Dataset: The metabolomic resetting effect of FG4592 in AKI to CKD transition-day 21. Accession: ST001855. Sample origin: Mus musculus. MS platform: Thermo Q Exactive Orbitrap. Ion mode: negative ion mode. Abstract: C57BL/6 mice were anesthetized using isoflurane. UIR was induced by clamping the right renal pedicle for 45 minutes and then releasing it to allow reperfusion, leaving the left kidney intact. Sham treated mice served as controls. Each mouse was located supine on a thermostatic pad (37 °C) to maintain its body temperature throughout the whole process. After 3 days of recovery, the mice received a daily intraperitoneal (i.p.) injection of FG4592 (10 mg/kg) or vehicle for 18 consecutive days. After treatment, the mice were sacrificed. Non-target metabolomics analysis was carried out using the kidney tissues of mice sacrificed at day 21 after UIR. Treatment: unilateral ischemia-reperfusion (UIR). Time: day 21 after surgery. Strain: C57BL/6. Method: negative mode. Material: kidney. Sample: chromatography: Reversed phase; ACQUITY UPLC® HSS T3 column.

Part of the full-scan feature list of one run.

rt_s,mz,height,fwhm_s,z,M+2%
178,188.092,3.4e4,5,-,-
178,244.068,1.7e5,4,1,16
178,206.012,5.6e4,10,-,-
178,230.012,3.4e4,4,-,-
178,186.022,3.3e4,3,-,-
178,342.088,2.8e4,7,-,-
179,130.982,6.7e5,4,-,-
179,242.078,7.6e4,4,-,-
179,215.032,3.7e4,12,-,-
179,116.034,1.9e5,5,-,-
179,234.872,2.6e4,24,-,-
180,116.070,4.3e5,4,-,-
180,237.871,2.9e4,35,-,-
180,129.018,1.7e5,14,-,-
180,316.890,3.0e4,14,-,-
181,117.927,1.7e5,11,-,-
181,245.013,1.6e5,7,-,-
181,96.968,1.1e5,28,-,-
181,177.902,3.2e4,15,-,-
181,238.913,2.7e4,16,-,-
181,148.951,5.8e4,8,-,-
181,408.028,2.6e4,4,-,-
182,118.050,2.3e5,3,-,-
182,294.048,1.9e5,4,1,15
182,82.953,1.3e5,92,-,-
182,208.934,1.1e5,7,-,-
182,236.002,8.9e4,3,-,-
182,210.931,6.1e4,5,-,-
182,249.981,6.0e4,3,-,-
182,279.992,5.3e4,3,-,-
182,325.108,4.0e4,7,-,-
182,310.097,3.9e4,3,-,-
182,429.116,2.8e4,2,-,-
182,87.007,4.7e5,4,-,-
182,112.984,4.2e5,5,-,-
182,248.054,4.9e4,4,-,-
182,235.953,3.1e4,9,-,-
182,174.022,2.8e4,10,-,-
183,156.066,1.1e5,50,-,-
183,84.950,6.4e4,132,-,-
183,145.069,2.9e4,10,-,-
184,152.028,5.8e5,4,-,-
184,118.050,2.4e5,3,1,-
184,234.987,1.5e5,6,-,-
184,147.029,1.1e5,4,-,-
184,89.020,2.6e4,21,-,-
185,130.982,6.9e5,11,-,-
185,144.065,3.7e5,11,-,-
185,130.050,2.2e5,11,-,-
185,236.984,4.2e4,8,-,-
185,250.951,7.2e5,5,-,-
185,160.975,4.6e5,6,-,-
185,121.028,3.2e5,30,-,-
185,117.018,2.5e5,5,-,-
185,129.054,2.4e5,6,-,-
185,126.030,1.2e5,18,-,-
185,177.030,2.8e4,7,-,-
185,165.074,2.8e4,3,-,-
186,112.984,4.5e5,7,-,-
186,134.046,3.5e5,9,-,-
186,142.050,2.8e5,26,-,-
186,104.034,2.1e5,5,-,-
186,265.007,1.9e5,4,1,18
186,251.951,7.9e4,4,-,-
186,280.984,4.1e4,4,-,-
186,219.013,3.5e4,4,-,-
186,248.957,3.4e4,6,-,-
187,152.022,2.9e5,5,1,-
187,303.060,1.7e5,4,1,-
187,325.042,7.4e4,4,-,-
187,350.096,3.7e4,4,-,-
187,118.050,2.6e5,6,-,-
187,214.021,1.5e5,7,-,-
187,102.018,8.9e4,97,-,-
188,158.081,3.3e5,81,-,-
188,131.034,1.9e5,10,1,-
188,292.141,1.0e5,12,-,-
188,114.987,4.8e4,67,-,-
188,135.024,4.6e4,5,-,-
188,370.137,3.8e4,3,-,-
188,187.002,3.2e4,3,-,-
188,116.070,5.0e5,9,-,-
188,122.023,4.6e5,5,-,-
188,137.023,2.7e5,3,-,-
188,136.039,7.4e4,96,-,-
188,150.041,4.2e4,3,-,-
188,202.108,4.0e4,11,-,-
188,244.068,3.3e5,5,1,14
188,104.034,2.1e5,3,-,-
188,90.026,1.2e5,13,-,-
188,254.080,4.8e4,3,-,-
188,146.081,3.4e4,6,-,-
188,194.082,3.0e4,1,-,-
188,186.022,2.6e4,4,-,-
189,131.089,2.7e5,7,1,-
189,115.919,1.9e5,9,-,-
189,318.029,6.4e4,5,-,-
189,281.099,5.2e4,3,-,-
189,230.012,4.0e4,5,-,-
189,175.024,3.4e4,15,-,-
